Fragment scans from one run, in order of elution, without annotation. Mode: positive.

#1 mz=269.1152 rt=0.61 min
strong (>30%): 152.0561
medium (5-30%): 251.1741 248.0500 241.1078 223.1016 220.0630 169.0608 160.0761 153.0600 135.0285 134.9498 119.0488 117.0559
weak (<5%): 253.0121 229.0414 221.9020 211.1117 198.8647 180.1006 175.1023 139.0803 114.0569

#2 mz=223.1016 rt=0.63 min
strong (>30%): 177.0546 162.0561 149.0252
medium (5-30%): 208.0605 206.0860 205.0907 205.0500 192.1018 184.0750 178.0894 178.0544 163.0672 162.0191 150.0335 149.1348 137.0534 135.0498 133.0907 133.0178 118.0645 116.0478 99.0366

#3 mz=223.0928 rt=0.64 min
strong (>30%): 177.0545 162.0553 149.0226
medium (5-30%): 206.0967 194.1215 194.0784 184.9685 181.9981 179.0886 178.1236 162.0323 160.0449 158.9684 158.1180 153.0431 152.0528 151.9601 150.0185 148.9903 134.0641 132.0414 128.0476

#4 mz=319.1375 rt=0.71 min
strong (>30%): 319.1368
medium (5-30%): 317.1718 317.1006 303.1530 299.0724 276.0498 271.1853 262.0630 254.0316 239.0266 233.0451 230.1334 207.0833 201.1254 201.0490 189.1293 173.0952 171.1110 168.0272 166.0887 120.0794 110.0749

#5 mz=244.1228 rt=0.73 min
strong (>30%): 166.0872 127.0508 120.0771
medium (5-30%): 225.0484 200.1235 198.0726 190.0551 183.0198 167.0916 152.1104 142.0371 125.0569 81.0316

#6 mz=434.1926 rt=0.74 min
strong (>30%): 434.1921
medium (5-30%): 369.0361 365.0895 360.0155 347.0222 306.1249 289.1151 282.1483 267.1359 264.1896 258.2053 245.0727 240.1730 236.0945 203.0662 195.0804 177.1591 173.0391 169.0969 166.0840 127.0872 100.0191

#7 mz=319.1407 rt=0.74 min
strong (>30%): 317.2126 312.3764 296.9267 260.9141 258.0194 239.1390 224.9007 211.1096 201.1830 199.1446 197.1239 188.0252 183.0784 181.1606 171.1438 166.0913 134.0836 127.0021 123.0786 104.8558 89.0594 88.0765

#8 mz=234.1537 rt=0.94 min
strong (>30%): 190.0539 187.1480 133.1007 132.0990
medium (5-30%): 230.9690 217.1589 215.1292 207.0487 204.0735 192.0322 190.1571 189.1032 188.0909 169.1292 161.9613 147.0152 139.0750 136.9118 118.9230 110.0593 109.0416 86.0950

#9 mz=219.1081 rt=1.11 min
strong (>30%): 219.1087 217.1069 194.9363
medium (5-30%): 217.0840 216.9661 176.1422 162.0073 149.0956 124.0748 90.0581

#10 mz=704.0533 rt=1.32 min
strong (>30%): 644.0131
medium (5-30%): 693.5622 686.9595 673.1364 670.0260 669.1690 645.0337 623.0488 602.0424 585.9106 581.9979 572.0320 521.1176 503.9601 480.7917 477.9966 422.9260 380.1165 365.1185 268.9396 252.9343 80.9463

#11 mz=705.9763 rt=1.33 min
strong (>30%): 705.9810 644.0058
medium (5-30%): 660.0524 644.0654 622.0286 602.0212 597.1643 582.0156 569.9819 517.9890 449.1017 380.6508 361.9902 300.8774 287.0928 245.9391 204.9757 183.9509 173.0605 112.0392 89.1041 84.9098

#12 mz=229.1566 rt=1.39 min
strong (>30%): 229.1535
medium (5-30%): 225.9763 213.1554 213.0319 212.9221 211.0202 206.9686 180.8728 119.9479 86.0967 85.0269
weak (<5%): 175.1038 116.0678

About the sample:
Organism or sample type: Homo sapiens
Acquired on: maXis
Preparation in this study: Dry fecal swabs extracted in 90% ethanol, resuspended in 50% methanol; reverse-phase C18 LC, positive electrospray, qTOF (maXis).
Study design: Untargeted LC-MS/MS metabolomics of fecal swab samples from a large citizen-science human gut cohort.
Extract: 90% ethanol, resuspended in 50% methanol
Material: feces
Study: AmericanGut3K dataset
